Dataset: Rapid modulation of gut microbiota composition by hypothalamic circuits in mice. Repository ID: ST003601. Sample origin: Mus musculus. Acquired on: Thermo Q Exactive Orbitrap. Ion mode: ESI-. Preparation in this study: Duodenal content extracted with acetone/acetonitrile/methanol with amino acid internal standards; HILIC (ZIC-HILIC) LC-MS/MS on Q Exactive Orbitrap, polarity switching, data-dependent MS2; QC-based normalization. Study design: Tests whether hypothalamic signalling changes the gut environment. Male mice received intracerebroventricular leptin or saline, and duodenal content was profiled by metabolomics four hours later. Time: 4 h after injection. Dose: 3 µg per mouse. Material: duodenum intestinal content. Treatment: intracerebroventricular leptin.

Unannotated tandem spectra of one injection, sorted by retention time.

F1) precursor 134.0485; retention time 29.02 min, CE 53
<m_z>71.9863 89.0858 107.0378 134.0492</m_z>
<h>246 263 429 999</h>

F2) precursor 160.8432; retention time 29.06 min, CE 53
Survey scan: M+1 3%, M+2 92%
<m_z>62.1536 62.4930 67.9684 91.9912 100.4039 117.5640 160.8434</m_z>
<h>37 52 36 50 45 47 999</h>

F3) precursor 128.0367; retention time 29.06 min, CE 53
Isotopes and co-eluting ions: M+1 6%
<m_z>54.9762 60.0752 91.9916 96.0087 122.0228 128.0369</m_z>
<h>78 95 211 85 104 999</h>

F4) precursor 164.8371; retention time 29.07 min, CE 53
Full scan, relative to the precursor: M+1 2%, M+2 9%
<m_z>61.9884 70.9989 83.8925 89.9803 151.1712 164.8377</m_z>
<h>400 122 102 106 118 999</h>

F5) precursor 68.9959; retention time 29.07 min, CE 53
<m_z>55.1033 56.6536</m_z>
<h>999 946</h>

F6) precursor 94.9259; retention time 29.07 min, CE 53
<m_z>56.7068 58.0163 58.1928 58.4030 60.1327 60.3654 60.6812 91.5295 94.9264</m_z>
<h>339 342 443 330 370 355 334 460 999</h>

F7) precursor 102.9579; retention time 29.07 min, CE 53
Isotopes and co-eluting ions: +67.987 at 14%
<m_z>53.3386 61.9885 65.4313 91.9902</m_z>
<h>294 999 328 476</h>

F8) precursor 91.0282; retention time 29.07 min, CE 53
<m_z>53.0101 56.6594 59.3823 73.9529 75.1651 77.0746 80.6475 82.2386 84.5768</m_z>
<h>999 866 860 815 732 953 846 828 842</h>

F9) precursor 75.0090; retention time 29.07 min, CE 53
<m_z>75.0091</m_z>
<h>999</h>

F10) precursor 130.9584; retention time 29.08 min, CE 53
<m_z>61.4049 72.0995 79.6970 85.6877 90.8883 107.1880 125.2651</m_z>
<h>758 792 817 885 917 999 933</h>

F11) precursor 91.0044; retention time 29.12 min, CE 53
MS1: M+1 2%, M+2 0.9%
<m_z>52.6669 57.0742 63.0296 65.0876 78.8554</m_z>
<h>709 798 723 760 999</h>

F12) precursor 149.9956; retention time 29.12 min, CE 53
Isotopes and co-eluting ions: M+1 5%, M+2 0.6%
<m_z>101.8774 106.0061 107.8893 149.9951</m_z>
<h>203 629 191 999</h>

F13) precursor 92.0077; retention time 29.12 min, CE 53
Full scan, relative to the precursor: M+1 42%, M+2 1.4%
<m_z>50.9966 73.4177 79.9099</m_z>
<h>802 977 999</h>

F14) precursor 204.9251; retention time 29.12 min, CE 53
<m_z>56.9171 61.9883 119.9489</m_z>
<h>44 999 55</h>

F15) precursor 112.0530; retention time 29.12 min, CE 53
<m_z>51.0051 87.0073 102.9145 112.0528</m_z>
<h>138 152 132 999</h>

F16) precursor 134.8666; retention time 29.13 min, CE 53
<m_z>65.0146 66.0098 92.0264 134.8667</m_z>
<h>370 148 919 999</h>

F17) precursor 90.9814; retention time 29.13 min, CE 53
<m_z>58.5799 67.5866 79.4059</m_z>
<h>800 836 999</h>

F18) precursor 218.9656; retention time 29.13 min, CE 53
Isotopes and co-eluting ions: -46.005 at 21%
<m_z>61.9886 68.9959 91.9918 98.0452 154.9486 167.9464</m_z>
<h>926 999 295 232 280 190</h>

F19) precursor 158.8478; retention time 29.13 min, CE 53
<m_z>75.0347 91.9938 99.9661 158.8470</m_z>
<h>741 999 769 995</h>

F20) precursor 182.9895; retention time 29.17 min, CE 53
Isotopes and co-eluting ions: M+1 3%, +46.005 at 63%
<m_z>68.9959 112.9871</m_z>
<h>999 271</h>

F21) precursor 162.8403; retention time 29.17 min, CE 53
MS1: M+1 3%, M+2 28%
<m_z>50.0514 61.9883 91.9905 120.9814 162.8404</m_z>
<h>27 999 36 30 695</h>

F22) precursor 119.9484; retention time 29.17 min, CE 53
<m_z>61.9884</m_z>
<h>999</h>

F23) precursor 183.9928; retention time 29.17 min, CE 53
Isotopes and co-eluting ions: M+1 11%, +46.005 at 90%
<m_z>68.9959 69.9993 91.9887 112.9871 113.9905</m_z>
<h>999 461 35 75 222</h>

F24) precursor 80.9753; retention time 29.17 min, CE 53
<m_z>50.9022 52.0197 52.9662 67.5552 78.8272</m_z>
<h>849 999 809 877 904</h>

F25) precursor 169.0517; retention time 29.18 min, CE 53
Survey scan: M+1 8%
<m_z>75.0454 78.9367 79.9579 80.9754 83.0145 85.0530 91.9903 95.0717</m_z>
<h>527 574 623 553 577 491 999 553</h>

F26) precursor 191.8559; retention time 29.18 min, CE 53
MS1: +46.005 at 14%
<m_z>52.2462 61.9883 66.5562 73.8691 93.4386 126.6124 145.8642 160.4077 163.8744 175.4147</m_z>
<h>108 999 116 102 143 100 379 110 336 118</h>

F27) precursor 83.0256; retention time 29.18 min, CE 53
<m_z>74.7052 77.2487 80.8071 83.0257</m_z>
<h>105 92 126 999</h>

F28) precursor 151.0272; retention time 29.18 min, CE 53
<m_z>50.4507 60.2485 62.3851 84.0722 91.9909 92.7657 108.0218 134.7352</m_z>
<h>466 555 531 664 718 596 999 714</h>

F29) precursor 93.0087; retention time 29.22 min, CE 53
<m_z>64.0068 65.0147 69.9309 93.0102</m_z>
<h>202 580 218 999</h>

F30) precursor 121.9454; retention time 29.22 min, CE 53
<m_z>51.7361 60.8999 61.9884 87.1247 93.7464 95.6893 118.4443</m_z>
<h>22 24 999 24 25 23 28</h>

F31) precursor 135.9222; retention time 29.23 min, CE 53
<m_z>61.6642 61.9884 63.3398 85.6800 91.9889 106.2923</m_z>
<h>68 999 86 81 121 84</h>

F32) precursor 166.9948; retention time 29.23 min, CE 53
<m_z>68.9958 100.1154 101.1157 121.9693 127.0978</m_z>
<h>999 181 183 194 252</h>

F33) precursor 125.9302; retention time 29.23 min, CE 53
<m_z>53.5480 55.2827 57.1798 67.5858 80.1052 89.7274 90.2065 125.9303</m_z>
<h>595 665 581 680 765 716 831 999</h>

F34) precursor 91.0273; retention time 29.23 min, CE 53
<m_z>67.8107 77.8500</m_z>
<h>999 955</h>

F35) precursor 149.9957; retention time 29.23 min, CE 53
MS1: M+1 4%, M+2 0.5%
<m_z>60.9028 68.9971 91.9913 108.0216</m_z>
<h>401 426 999 733</h>

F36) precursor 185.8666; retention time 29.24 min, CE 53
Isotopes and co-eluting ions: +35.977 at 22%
<m_z>61.9884 91.9925 114.9923 139.8740 157.8846</m_z>
<h>999 481 301 630 257</h>

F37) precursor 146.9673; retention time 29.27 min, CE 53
<m_z>61.9883</m_z>
<h>999</h>

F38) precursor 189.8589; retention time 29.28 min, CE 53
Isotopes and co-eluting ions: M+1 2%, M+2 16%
<m_z>61.9883 69.0335 78.9658 143.8666 161.8772 189.8596</m_z>
<h>999 30 32 558 360 59</h>

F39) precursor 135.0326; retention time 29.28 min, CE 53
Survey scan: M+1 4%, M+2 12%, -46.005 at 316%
<m_z>54.9176 65.0146 66.0096 92.0263 103.1176 135.0327</m_z>
<h>81 558 123 999 102 693</h>

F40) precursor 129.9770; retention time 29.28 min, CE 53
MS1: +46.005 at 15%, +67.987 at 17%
<m_z>56.8452 59.4305 61.9883 63.1061 72.4748 77.2731 86.6316 99.2020 115.1080 123.5098</m_z>
<h>53 59 999 47 58 54 53 52 59 57</h>

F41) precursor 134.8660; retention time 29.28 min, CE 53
<m_z>65.0146 66.0100 91.9897 92.0261 121.0974 134.8672</m_z>
<h>525 183 245 999 105 978</h>

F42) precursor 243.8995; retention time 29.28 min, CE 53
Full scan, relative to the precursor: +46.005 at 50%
<m_z>61.9883 71.6650 87.5034 94.9167 96.9210 116.1739 133.7356</m_z>
<h>999 130 139 138 132 135 150</h>

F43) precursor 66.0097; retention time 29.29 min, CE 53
<m_z>51.8775 53.7767 56.2838 59.6642 60.0838 60.3888 66.0098</m_z>
<h>16 15 17 15 15 16 999</h>

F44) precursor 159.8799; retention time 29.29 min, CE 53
<m_z>59.9162 60.0404 61.9884 62.9625 84.9014 91.9909 108.1119 131.0262 138.9564 141.8696</m_z>
<h>185 184 999 188 214 426 243 246 225 350</h>

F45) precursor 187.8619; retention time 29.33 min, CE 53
<m_z>61.9883 105.8893 141.8694 159.8801 187.8625</m_z>
<h>999 24 513 397 80</h>

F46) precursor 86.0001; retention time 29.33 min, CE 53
<m_z>51.7000 57.2321 73.0450 80.1341 86.0003</m_z>
<h>57 66 66 60 999</h>

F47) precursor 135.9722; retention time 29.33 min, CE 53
<m_z>55.8742 56.2212 61.2218 61.9883 74.4106 90.4553 91.9895 118.3322 135.9726</m_z>
<h>67 68 70 999 91 88 116 84 204</h>

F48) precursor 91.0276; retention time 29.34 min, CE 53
<m_z>52.6664 56.3706 56.8992 65.7445 69.9323</m_z>
<h>926 904 785 852 999</h>

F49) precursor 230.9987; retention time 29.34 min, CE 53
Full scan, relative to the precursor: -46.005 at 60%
<m_z>60.0748 68.9958 91.9906 181.7928</m_z>
<h>153 999 248 153</h>

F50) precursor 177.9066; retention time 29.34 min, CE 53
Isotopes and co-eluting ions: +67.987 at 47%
<m_z>57.1695 61.9883 70.9755 85.7924 92.3263 102.5134 110.6851 112.9595</m_z>
<h>157 999 158 142 141 138 137 155</h>

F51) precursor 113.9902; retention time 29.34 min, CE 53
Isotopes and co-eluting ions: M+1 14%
<m_z>55.0535 68.9959 69.9989 86.9191 88.8684 91.9920</m_z>
<h>390 999 906 402 407 465</h>

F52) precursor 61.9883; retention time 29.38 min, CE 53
<m_z>61.9884</m_z>
<h>999</h>

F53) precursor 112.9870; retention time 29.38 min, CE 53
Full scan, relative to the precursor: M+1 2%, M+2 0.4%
<m_z>68.9959 112.9872</m_z>
<h>999 44</h>

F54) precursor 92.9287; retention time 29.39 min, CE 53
<m_z>64.0068 64.8867 65.0146 92.9290</m_z>
<h>446 301 711 999</h>

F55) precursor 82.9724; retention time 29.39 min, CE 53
<m_z>52.7786 55.3990 69.6146 74.3807</m_z>
<h>999 727 865 843</h>

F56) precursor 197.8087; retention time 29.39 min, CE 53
<m_z>60.9060 61.9884 91.9895 91.9941 113.0559 162.8405 186.1786 197.8089</m_z>
<h>184 999 348 210 213 602 200 326</h>

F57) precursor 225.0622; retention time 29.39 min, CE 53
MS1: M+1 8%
<m_z>61.9882 73.0147 83.0811 91.9931 149.1263 166.9903</m_z>
<h>999 633 614 976 691 684</h>

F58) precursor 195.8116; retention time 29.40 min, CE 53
<m_z>61.9883 74.0369 86.8859 91.9937 100.9619 160.8434</m_z>
<h>519 422 426 469 403 999</h>

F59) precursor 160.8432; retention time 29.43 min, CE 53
<m_z>58.9195 87.9575 147.0439 147.0829 160.8437</m_z>
<h>57 63 58 60 999</h>

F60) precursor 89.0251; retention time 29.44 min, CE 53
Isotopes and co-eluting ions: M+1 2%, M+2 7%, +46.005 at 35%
<m_z>62.2234 66.7871 67.2266 81.6070 89.0252</m_z>
<h>40 43 39 44 999</h>

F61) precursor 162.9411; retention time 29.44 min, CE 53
<m_z>61.9883 91.9925 98.8902</m_z>
<h>999 56 29</h>

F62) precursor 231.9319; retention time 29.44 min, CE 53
<m_z>61.9884 99.9268 144.8319 177.0731 217.9639 218.2595</m_z>
<h>999 125 47 50 43 48</h>

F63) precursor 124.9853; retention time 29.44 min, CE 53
<m_z>53.3373 54.4555 61.9883 91.9913 95.7689 96.9613 108.5978 110.1749 111.3927</m_z>
<h>30 29 999 74 36 84 34 34 34</h>

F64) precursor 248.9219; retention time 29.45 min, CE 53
<m_z>61.9884 99.9268 111.1703</m_z>
<h>390 999 248</h>

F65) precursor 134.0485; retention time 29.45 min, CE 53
<m_z>56.7107 68.9962 70.6883 107.0378 108.5964 112.1728 116.2023 134.0486</m_z>
<h>217 245 230 543 251 275 273 999</h>

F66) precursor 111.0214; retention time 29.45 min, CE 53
<m_z>78.9596 79.9580 91.9896 111.0218</m_z>
<h>999 564 585 696</h>

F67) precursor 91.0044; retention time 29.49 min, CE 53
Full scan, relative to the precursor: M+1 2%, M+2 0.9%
<m_z>52.1747 57.2661 61.1488</m_z>
<h>840 813 999</h>

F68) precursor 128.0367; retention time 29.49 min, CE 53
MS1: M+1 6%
<m_z>51.5277 55.4076 77.1304 84.2617 91.0656 91.9898 100.7313 128.0368</m_z>
<h>106 92 119 103 134 174 103 999</h>

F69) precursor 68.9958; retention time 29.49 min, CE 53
<m_z>54.8207 55.4087 59.1972 59.9123</m_z>
<h>999 963 966 963</h>

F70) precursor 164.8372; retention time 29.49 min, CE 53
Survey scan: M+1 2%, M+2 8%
<m_z>59.3276 61.9884 64.7582 65.3730 73.1979 74.2942 91.9908 112.4760 155.2476 164.8378</m_z>
<h>199 748 213 241 211 226 268 262 230 999</h>

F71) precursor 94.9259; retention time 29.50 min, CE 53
<m_z>51.2731 60.4982 88.1519 91.9918 94.9260</m_z>
<h>468 463 513 586 999</h>

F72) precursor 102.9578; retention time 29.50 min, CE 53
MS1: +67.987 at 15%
<m_z>61.9885 68.1181 72.8894 90.0073 95.2407</m_z>
<h>999 309 332 389 372</h>

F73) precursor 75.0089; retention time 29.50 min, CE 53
<m_z>52.5283 53.5848 56.3271 60.5455 65.6290 75.0091</m_z>
<h>188 187 205 174 198 999</h>

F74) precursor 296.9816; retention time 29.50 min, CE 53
<m_z>68.9962 95.1025 168.1690 183.0139</m_z>
<h>999 234 224 282</h>

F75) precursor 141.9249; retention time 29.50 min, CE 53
<m_z>50.5255 58.1166 58.6537 62.0268 62.7141 77.9021 99.9270 123.5002</m_z>
<h>419 410 451 423 480 462 999 524</h>

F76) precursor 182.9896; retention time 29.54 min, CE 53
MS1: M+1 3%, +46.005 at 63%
<m_z>68.9959 112.9871</m_z>
<h>999 284</h>

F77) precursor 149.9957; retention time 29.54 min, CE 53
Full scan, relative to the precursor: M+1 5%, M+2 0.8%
<m_z>58.4982 75.7707 79.4603 106.0059 149.9958</m_z>
<h>164 155 163 453 999</h>

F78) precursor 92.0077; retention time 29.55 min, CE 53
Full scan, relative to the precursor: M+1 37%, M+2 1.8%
<m_z>60.6286 61.3800 72.8113 90.4035</m_z>
<h>891 846 930 999</h>

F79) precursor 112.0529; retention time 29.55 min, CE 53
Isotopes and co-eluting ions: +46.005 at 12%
<m_z>82.0550 85.9261 91.9897 112.0531</m_z>
<h>195 203 351 999</h>

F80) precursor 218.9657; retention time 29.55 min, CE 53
<m_z>61.9884 68.9959 74.9714 88.9830 91.9898 136.9036 191.1398 205.8544</m_z>
<h>898 999 244 222 297 267 330 263</h>

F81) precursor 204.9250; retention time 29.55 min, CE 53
<m_z>61.9883 68.9957 75.8991 91.0173 109.0019 114.8427 133.0498</m_z>
<h>999 68 63 62 73 72 65</h>

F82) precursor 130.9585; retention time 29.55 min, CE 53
<m_z>52.6748 56.0381 59.4762 61.0893 63.1304 94.9510</m_z>
<h>858 823 872 934 975 999</h>

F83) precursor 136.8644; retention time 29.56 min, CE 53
<m_z>79.9576 91.9900 93.0355 136.8641</m_z>
<h>414 409 323 999</h>

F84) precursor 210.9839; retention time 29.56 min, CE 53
<m_z>66.7885 67.3736 68.9956 78.4998 91.9889</m_z>
<h>705 737 873 728 999</h>

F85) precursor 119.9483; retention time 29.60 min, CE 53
<m_z>61.9883</m_z>
<h>999</h>

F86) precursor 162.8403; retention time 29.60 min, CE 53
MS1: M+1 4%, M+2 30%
<m_z>61.9883 91.9900 103.8628 162.8405</m_z>
<h>999 43 37 415</h>

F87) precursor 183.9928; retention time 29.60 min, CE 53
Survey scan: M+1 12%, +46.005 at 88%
<m_z>68.9958 69.9992 112.9872 113.9900 141.9711</m_z>
<h>999 471 143 210 35</h>

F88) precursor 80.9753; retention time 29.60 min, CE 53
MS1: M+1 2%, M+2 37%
<m_z>51.9374 52.5205 53.7474</m_z>
<h>939 978 999</h>

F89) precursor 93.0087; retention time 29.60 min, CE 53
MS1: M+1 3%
<m_z>64.0068 65.0145 65.9986 93.0103</m_z>
<h>307 716 339 999</h>

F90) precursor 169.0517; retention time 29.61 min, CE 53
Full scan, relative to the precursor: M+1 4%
<m_z>68.8580 75.9682 78.5617 83.0144 153.9221</m_z>
<h>741 877 747 999 886</h>

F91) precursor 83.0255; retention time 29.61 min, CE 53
<m_z>59.4839 60.2956 60.9579 61.8084 71.6021 79.9103 83.0256</m_z>
<h>88 91 125 120 106 115 999</h>

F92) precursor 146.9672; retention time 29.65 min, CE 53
<m_z>61.9884</m_z>
<h>999</h>

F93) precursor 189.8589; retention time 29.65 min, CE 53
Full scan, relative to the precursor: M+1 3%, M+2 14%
<m_z>54.9296 61.9883 143.8661 161.8772 183.9765</m_z>
<h>60 999 520 246 69</h>

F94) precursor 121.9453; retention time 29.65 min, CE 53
<m_z>61.9883 62.6224 73.2887 91.9900 94.0310 95.5130 100.7877</m_z>
<h>999 23 29 38 37 30 32</h>

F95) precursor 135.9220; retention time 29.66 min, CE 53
<m_z>52.9384 60.9298 61.9883 77.9956 91.9911</m_z>
<h>52 58 999 59 80</h>

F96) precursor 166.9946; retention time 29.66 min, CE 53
<m_z>50.7599 51.2213 52.6941 55.5113 59.8090 67.3031 68.9959 79.8721 88.1629 106.5836</m_z>
<h>174 203 182 188 189 182 999 193 176 265</h>

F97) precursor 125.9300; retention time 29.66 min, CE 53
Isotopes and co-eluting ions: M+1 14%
<m_z>57.0276 60.3265 62.2243 73.0774 74.2418 86.7304 103.1813 125.9305</m_z>
<h>332 379 385 396 440 406 393 999</h>

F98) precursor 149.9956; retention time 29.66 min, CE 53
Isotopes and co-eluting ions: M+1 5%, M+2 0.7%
<m_z>55.0997 60.1887 108.0218 146.7383</m_z>
<h>722 606 999 685</h>

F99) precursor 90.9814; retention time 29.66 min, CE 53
<m_z>53.0047 54.8955 60.0660 61.9383 63.9523 70.0393 70.0933 70.9347 74.9456 80.0878</m_z>
<h>967 855 879 902 973 860 847 888 964 999</h>

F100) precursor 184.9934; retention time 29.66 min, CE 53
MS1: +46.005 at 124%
<m_z>68.9959 74.1037 91.9889 182.8025</m_z>
<h>999 160 179 168</h>
